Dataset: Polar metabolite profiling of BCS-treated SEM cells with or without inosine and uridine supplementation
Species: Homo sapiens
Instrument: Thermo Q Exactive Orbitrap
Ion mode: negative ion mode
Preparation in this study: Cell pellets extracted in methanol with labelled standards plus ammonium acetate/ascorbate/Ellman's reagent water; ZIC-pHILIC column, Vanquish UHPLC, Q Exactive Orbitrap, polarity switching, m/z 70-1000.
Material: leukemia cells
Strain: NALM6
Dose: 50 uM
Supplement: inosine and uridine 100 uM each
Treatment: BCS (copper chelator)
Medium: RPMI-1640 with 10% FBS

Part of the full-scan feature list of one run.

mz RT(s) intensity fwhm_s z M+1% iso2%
417.068 833 6.3e4 88 - - -
505.978 833 3.9e4 5 - - -
228.000 833 3.7e4 13 - - -
215.014 833 3.5e4 17 - - -
140.000 833 3.2e4 85 - - -
184.026 833 3.0e4 25 - - -
152.048 833 2.8e4 18 - - -
208.987 834 8.2e4 36 - - -
231.063 834 4.8e4 32 - - -
135.046 834 2.8e4 54 - - -
89.024 835 8.2e5 7 - - -
391.180 835 9.9e4 21 - - -
236.005 835 3.8e4 58 - - -
210.983 835 3.6e4 28 - - -
201.078 835 3.0e4 21 - - -
322.004 835 2.8e4 8 - - -
226.997 837 4.0e5 98 - - -
254.016 837 1.1e5 92 - - -
315.036 837 8.8e4 39 - - -
182.110 837 4.5e4 20 - - -
150.003 837 3.2e4 31 - - -
341.073 837 3.0e4 17 - - -
271.081 837 2.9e4 21 - - -
379.206 838 9.3e4 18 - - -
521.327 838 8.7e4 14 - - -
565.293 838 4.7e4 12 - - -
197.980 838 3.9e4 32 - - -
146.026 838 3.8e4 51 - - -
188.021 838 3.8e4 84 - - -
226.182 838 3.7e4 18 - - -
175.087 838 3.5e4 31 - - -
385.172 838 3.4e4 12 - - -
281.249 838 3.1e4 7 - - -
276.932 838 2.7e4 11 - - -
195.087 839 5.7e5 30 1 6 -
369.198 839 4.0e5 19 1 13 -
347.216 839 1.1e5 18 - - -
175.019 839 7.0e4 82 - - -
293.063 839 5.8e4 28 - - -
569.078 839 4.0e4 22 - - -
531.335 839 3.1e4 11 - - -
185.119 839 2.7e4 8 - - -
183.114 840 1.1e6 24 - - -
173.098 840 5.4e4 22 - - -
196.977 840 4.4e4 33 - - -
220.147 840 4.0e4 115 - - -
251.053 840 3.5e4 24 - - -
395.000 840 3.2e4 7 - - -
357.224 840 2.6e4 13 - - -
156.079 841 2.1e5 25 - - -
138.095 841 1.7e5 24 - - -
293.053 841 1.3e5 34 - - -
213.085 841 6.5e4 18 - - -
151.041 841 3.4e4 20 - - -
155.948 841 3.2e4 76 - - -
151.053 841 3.2e4 70 - - -
127.041 841 2.8e4 12 - - -
388.892 841 2.7e4 8 - - -
89.024 843 7.5e5 11 - - -
178.061 843 2.5e5 26 - - -
235.079 843 1.7e5 30 - - -
154.063 843 1.3e5 28 - - -
174.103 843 1.2e5 24 - - -
442.932 843 1.2e5 27 - - -
211.061 843 5.9e4 27 - - -
130.016 843 3.8e4 68 - - -
164.029 843 3.7e4 46 - - -
263.475 843 3.1e4 11 - - -
184.980 843 2.9e4 15 - - -
203.021 843 2.8e4 34 - - -
166.052 843 2.7e4 23 - - -
201.041 844 3.9e4 30 - - -
228.000 844 3.4e4 32 - - -
289.029 844 3.0e4 6 - - -
301.051 845 7.3e4 44 - - -
253.002 845 4.9e4 67 - - -
178.016 845 4.2e4 55 - - -
80.965 846 5.4e5 102 - - -
205.095 846 6.8e4 28 - - -
263.041 846 3.7e4 26 - - -
221.083 846 3.6e4 64 - - -
229.995 846 3.6e4 9 - - -
207.031 847 2.7e4 7 - - -
562.972 850 7.5e4 38 - - -
277.056 851 2.4e5 15 - - -
259.046 851 2.2e5 18 - - -
136.893 851 3.5e4 20 - - -
270.977 851 3.3e4 19 - - -
261.025 851 3.0e4 23 - - -
199.026 851 2.6e4 24 - - -
149.010 852 6.3e4 14 - - -
279.470 852 2.8e4 8 - - -
116.930 853 4.3e5 44 - - -
134.896 853 8.7e4 53 - - -
117.930 853 6.1e4 42 - - -
394.986 853 5.8e4 11 - - -
431.047 853 3.2e4 13 - - -
293.997 853 3.1e4 29 - - -
330.980 853 3.1e4 46 - - -
235.954 853 2.8e4 8 - - -
207.016 854 4.6e4 23 - - -
112.939 854 4.2e4 24 - - -
100.004 854 3.5e4 14 - - -
252.966 854 3.5e4 14 - - -
254.982 856 9.1e5 17 1 8 5
274.950 857 5.3e4 35 - - -
537.978 857 4.6e4 43 - - -
282.993 857 4.3e4 55 - - -
135.022 857 3.3e4 7 - - -
151.041 857 3.2e4 28 - - -
127.042 857 2.8e4 24 - - -
213.041 857 2.8e4 11 - - -
322.004 857 2.7e4 11 - - -
335.026 857 2.7e4 29 - - -
368.055 858 3.4e4 66 - - -
129.021 859 1.6e6 8 - - -
119.000 859 2.7e5 17 - - -
190.984 860 3.8e4 11 - - -
104.036 860 3.3e4 18 - - -
503.981 860 3.2e4 13 - - -
289.029 860 2.7e4 17 - - -
180.061 860 2.7e4 11 - - -
165.068 860 2.7e4 40 - - -
235.122 862 2.6e4 10 - - -
194.907 864 7.2e5 182 - - -
110.026 864 3.8e5 111 - - -
507.062 864 8.4e4 28 - - -
468.959 864 3.1e4 17 - - -
135.046 864 2.6e4 10 - - -
373.041 865 1.7e5 16 1 16 -
350.861 865 2.8e4 20 - - -
391.982 866 2.7e4 35 - - -
382.965 868 1.8e5 172 - - -
336.328 868 3.7e4 57 - - -
341.109 868 2.7e4 18 - - -
313.020 869 3.6e4 22 - - -
428.933 869 3.1e4 54 - - -
226.182 869 3.0e4 22 - - -
92.027 869 2.9e4 25 - - -
136.864 869 2.8e4 12 - - -
175.088 869 2.7e4 29 - - -
197.997 870 4.6e4 10 - - -
531.976 870 3.7e4 18 - - -
129.021 871 1.6e6 22 - - -
356.026 871 6.9e4 14 - - -
152.982 871 3.4e4 48 - - -
541.068 871 3.4e4 18 - - -
211.985 871 2.8e4 17 - - -
193.025 874 3.6e4 52 - - -
127.053 874 3.3e4 144 - - -
394.944 875 4.4e4 27 - - -
445.062 875 3.3e4 13 - - -
381.970 876 1.9e5 26 - - -
301.020 876 3.7e4 55 - - -
394.938 877 6.0e4 49 - - -
383.967 877 3.9e4 50 - - -
314.006 877 3.7e4 61 - - -
259.921 880 4.2e4 159 - - -
385.006 880 4.1e4 18 - - -
141.021 881 1.2e5 26 - - -
230.980 881 8.5e4 25 - - -
229.987 881 3.5e4 64 - - -
261.062 881 2.8e4 11 - - -
89.024 882 6.9e5 8 - - -
155.990 882 6.1e4 25 - - -
273.942 882 4.3e4 89 - - -
286.912 882 3.8e4 69 - - -
442.962 882 3.6e4 56 - - -
152.048 882 2.7e4 28 - - -
384.003 883 2.4e5 19 - - -
168.083 883 3.4e4 20 - - -
186.991 883 3.3e4 28 - - -
151.053 883 3.1e4 14 - - -
527.957 883 3.0e4 20 - - -
395.000 883 2.8e4 12 - - -
165.032 883 2.7e4 23 - - -
312.894 883 2.7e4 14 - - -
229.977 884 1.1e6 30 - - -
231.973 884 6.6e4 28 - - -
131.000 884 3.9e4 78 - - -
305.015 884 3.6e4 18 - - -
138.943 884 3.2e4 16 - - -
322.004 884 2.7e4 25 - - -
254.982 886 7.6e5 18 1 6 4
174.948 886 3.1e4 143 - - -
185.988 887 4.3e5 31 - - -
173.083 887 3.4e4 75 - - -
243.180 887 3.2e4 12 - - -
184.026 887 2.8e4 43 - - -
238.892 887 2.7e4 10 - - -
129.021 888 1.6e6 7 - - -
369.004 888 9.8e4 17 - - -
371.975 888 3.9e4 78 - - -
325.014 888 3.0e4 17 - - -
192.031 888 2.7e4 11 - - -
175.033 890 6.7e4 76 - - -
479.068 890 4.7e4 47 - - -
287.041 890 3.5e4 12 - - -
128.037 892 1.5e6 6 - - -
185.083 892 3.4e4 17 - - -
330.980 892 3.3e4 24 - - -
207.031 892 2.9e4 8 - - -
216.982 892 2.8e4 10 - - -
125.902 892 2.7e4 24 - - -
230.986 892 2.7e4 8 - - -
89.024 893 6.9e5 4 - - -
503.048 893 3.5e4 8 - - -
104.036 893 2.9e4 58 - - -
390.031 894 5.2e4 11 - - -
336.869 894 2.9e4 33 - - -
377.037 894 2.9e4 14 - - -
129.021 895 1.5e6 5 - - -
203.021 895 3.3e4 23 - - -
379.052 895 2.7e4 12 - - -
298.987 896 6.1e4 29 - - -
134.917 896 3.3e4 49 - - -
309.916 896 2.9e4 8 - - -
126.906 896 2.7e4 33 - - -
184.980 898 3.8e4 72 - - -
153.993 898 3.6e4 53 - - -
153.994 898 3.4e4 12 - - -
135.046 898 2.9e4 6 - - -
181.993 898 2.9e4 30 - - -
128.037 899 1.5e6 6 - - -
96.960 899 6.8e5 17 - - -
378.988 900 4.1e5 19 1 18 -
291.953 900 4.4e4 116 - - -
197.980 900 4.0e4 73 - - -
216.052 900 2.9e4 7 - - -
258.921 901 1.9e5 229 - - -
411.175 901 3.5e4 16 - - -
325.911 901 3.4e4 20 - - -
411.013 901 3.4e4 12 - - -
410.915 901 3.2e4 6 - - -
176.934 901 2.8e4 29 - - -
410.937 902 1.5e5 16 - - -
396.970 902 1.2e5 20 - - -
411.004 902 4.0e4 18 - - -
135.021 902 3.5e4 39 - - -
91.040 902 3.0e4 11 - - -
207.031 902 2.7e4 6 - - -
322.980 904 2.0e5 28 1 17 -
510.885 904 6.1e4 18 - - -
102.742 904 5.5e4 23 - - -
366.987 904 2.7e4 16 - - -
89.024 905 7.5e5 28 - - -
411.184 905 5.2e4 7 - - -
822.931 905 4.7e4 16 - - -
142.052 905 3.8e4 20 - - -
183.972 905 2.8e4 8 - - -
167.977 906 1.9e5 19 1 16 -
414.951 906 6.2e4 14 - - -
281.249 906 4.4e4 28 - - -
292.982 906 4.1e4 25 - - -
264.899 906 3.5e4 11 - - -
136.864 906 3.3e4 19 - - -
533.059 906 3.2e4 11 - - -
187.062 906 3.2e4 64 - - -
199.955 906 3.1e4 23 - - -
293.997 906 3.1e4 12 - - -
508.927 907 5.0e4 22 - - -
275.979 907 3.4e4 24 - - -
335.902 907 3.3e4 11 - - -
95.014 907 3.3e4 57 - - -
221.083 907 3.1e4 16 - - -
228.161 907 2.8e4 12 - - -
165.032 907 2.7e4 17 - - -
488.937 907 2.7e4 16 - - -
212.974 908 2.0e5 22 - - -
432.942 908 9.5e4 17 - - -
454.923 908 4.9e4 14 - - -
178.052 908 3.4e4 132 - - -
407.902 908 2.9e4 22 - - -
224.057 908 2.8e4 26 - - -
215.014 908 2.7e4 43 - - -
128.037 910 1.6e6 10 - - -
426.955 910 2.5e5 22 1 19 -
241.218 910 4.8e4 140 - - -
226.182 910 4.1e4 32 - - -
276.932 910 3.9e4 130 - - -
164.985 910 3.2e4 85 - - -
139.053 910 3.1e4 32 - - -
228.999 911 1.6e5 13 - - -
355.042 911 4.4e4 16 - - -
410.741 911 4.2e4 13 - - -
207.013 911 3.2e4 8 - - -
169.989 911 3.2e4 41 - - -
269.131 911 3.0e4 16 - - -
225.005 912 4.1e4 24 - - -
410.983 913 1.5e5 25 - - -
336.012 913 5.8e4 22 - - -
157.052 913 3.7e4 72 - - -
398.956 913 3.5e4 63 - - -
285.025 913 2.9e4 12 - - -
124.005 913 2.7e4 10 - - -
259.046 913 2.6e4 13 - - -
268.046 914 6.4e4 28 - - -
414.845 914 3.5e4 20 - - -
185.083 914 3.3e4 45 - - -
317.015 914 3.2e4 24 - - -
258.894 914 3.0e4 14 - - -
168.083 914 2.8e4 19 - - -
128.037 916 1.5e6 28 - - -
151.041 916 3.1e4 57 - - -
301.020 916 3.0e4 13 - - -
806.936 916 2.9e4 20 - - -
126.987 917 3.5e4 19 - - -
235.122 917 2.9e4 40 - - -
288.975 918 3.7e4 67 - - -
129.021 919 1.4e6 24 - - -
335.008 919 4.1e5 26 - - -
175.017 919 5.3e4 10 - - -
333.010 919 3.6e4 17 - - -
271.987 921 1.5e5 17 - - -
365.994 921 8.1e4 40 - - -
257.925 921 5.5e4 171 - - -
383.968 921 3.1e4 33 - - -
206.031 921 2.9e4 40 - - -
358.881 922 4.0e4 34 - - -
182.994 922 3.1e4 24 - - -
330.980 922 2.8e4 16 - - -
184.992 923 6.8e4 22 - - -
273.883 923 4.7e4 87 - - -
389.048 923 3.9e4 19 - - -
241.036 924 4.8e4 45 - - -
197.997 924 4.6e4 107 - - -
159.067 924 3.9e4 162 - - -
181.015 924 3.9e4 61 - - -
218.945 924 3.8e4 150 - - -
94.984 924 2.9e4 14 - - -
444.947 925 3.2e5 25 - - -
141.003 925 2.1e5 17 - - -
175.018 925 5.4e4 13 - - -
395.000 925 3.4e4 8 - - -
135.046 925 3.1e4 35 - - -
408.003 925 2.9e4 16 - - -
136.941 925 2.8e4 10 - - -
129.021 927 1.4e6 11 - - -
272.883 927 2.0e5 106 - - -
444.965 927 1.1e5 20 - - -
247.987 927 4.4e4 40 - - -
185.970 927 3.5e4 116 - - -
135.021 927 3.4e4 94 - - -
550.919 927 2.7e4 10 - - -
112.990 928 1.8e5 83 - - -
245.954 928 1.0e5 20 - - -
168.837 928 3.5e4 8 - - -
398.967 928 2.7e4 11 - - -
96.960 929 6.8e5 42 - - -
138.003 929 6.0e4 30 - - -
549.932 929 4.5e4 31 - - -
572.001 929 3.8e4 72 - - -
222.983 929 3.0e4 54 - - -
396.970 930 1.4e5 7 - - -
298.914 930 8.5e4 166 - - -
446.943 930 4.9e4 23 - - -
335.902 930 3.2e4 49 - - -
264.899 930 2.7e4 17 - - -
445.951 931 5.5e4 24 - - -
118.024 931 3.0e4 52 - - -
80.965 933 5.2e5 33 - - -
280.903 933 4.6e4 114 - - -
85.004 933 3.8e4 61 - - -
150.003 933 3.6e4 86 - - -
233.925 933 2.6e4 24 - - -
389.975 934 7.3e4 19 - - -
359.026 934 6.5e4 22 - - -
320.896 934 5.9e4 160 - - -
289.029 934 3.2e4 72 - - -
351.057 934 2.7e4 19 - - -
779.962 935 1.6e5 36 - - -
174.938 935 3.3e4 71 - - -
144.977 935 2.8e4 7 - - -
322.004 935 2.8e4 71 - - -
170.997 935 2.7e4 12 - - -
570.998 936 1.4e5 81 - - -
184.962 936 4.0e4 28 - - -
152.982 936 3.6e4 117 - - -
487.200 936 2.9e4 11 - - -
129.021 937 1.4e6 8 - - -
89.024 937 7.0e5 16 - - -
494.890 937 3.8e4 66 - - -
135.058 937 3.1e4 54 - - -
389.475 939 2.3e5 30 - - -
175.034 939 5.7e4 90 - - -
352.014 939 2.8e4 22 - - -
791.944 939 2.8e4 11 - - -
244.994 939 2.8e4 6 - - -
175.018 940 4.5e4 23 - - -
217.977 940 2.7e4 11 - - -
282.993 941 3.8e4 112 - - -
83.025 941 3.4e4 27 - - -
226.182 941 3.3e4 25 - - -
780.965 942 6.1e4 33 1 75 -
398.967 942 4.0e4 42 - - -
368.056 942 3.5e4 88 - - -
293.997 942 3.4e4 52 - - -
337.898 942 2.8e4 22 - - -
277.943 943 2.2e5 92 - - -
428.933 943 4.4e4 71 - - -
